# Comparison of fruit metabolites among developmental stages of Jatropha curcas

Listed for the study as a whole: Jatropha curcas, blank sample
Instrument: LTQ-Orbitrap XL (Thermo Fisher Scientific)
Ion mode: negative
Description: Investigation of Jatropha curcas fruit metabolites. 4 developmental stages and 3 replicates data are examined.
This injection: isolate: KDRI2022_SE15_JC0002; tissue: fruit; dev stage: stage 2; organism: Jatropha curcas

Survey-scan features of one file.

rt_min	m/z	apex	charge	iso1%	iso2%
12.64	883.109	1.2e5	-	-	-
12.64	663.054	1.1e5	-	-	-
12.67	151.004	3.6e5	-	-	-
12.67	331.084	1.5e5	-	-	-
12.67	973.266	1.1e5	-	-	-
12.69	946.231	9.2e5	1	36	16
12.69	1278.305	3.4e5	1	57	-
12.69	271.045	2.4e5	-	-	-
12.69	282.084	2.4e5	-	-	-
12.69	328.090	2.2e5	-	-	-
12.72	663.108	3.7e5	-	-	-
12.72	1468.832	3.0e5	2	122	-
12.72	1302.795	2.7e5	2	105	-
12.72	1161.250	2.0e5	2	111	-
12.72	663.189	1.7e5	1	28	-
12.72	663.213	1.1e5	-	-	-
12.74	211.024	1.1e5	-	-	-
12.74	422.065	1.0e5	-	-	-
12.77	663.157	8.8e5	-	-	-
12.77	663.121	6.6e5	1	45	13
12.77	331.077	2.3e5	-	-	-
12.77	700.120	2.0e5	-	-	-
12.77	663.182	1.6e5	-	-	-
12.77	663.065	1.2e5	-	-	-
12.77	663.222	1.2e5	-	-	-
12.79	479.140	7.9e5	1	22	-
12.79	1012.248	4.0e5	-	-	-
12.82	147.066	6.9e5	-	-	-
12.82	331.082	1.8e5	-	-	-
12.82	537.145	1.1e5	-	-	-
12.82	636.134	1.1e5	-	-	-
12.82	1162.397	1.0e5	-	-	-
12.85	465.087	5.0e5	-	-	-
12.85	205.035	4.9e5	-	-	-
12.85	537.108	4.7e5	1	20	-
12.85	505.082	2.8e5	1	26	-
12.85	597.166	1.8e5	1	24	-
12.85	945.461	1.4e5	1	65	-
12.85	825.192	1.4e5	-	-	-
12.88	394.062	7.6e5	1	14	-
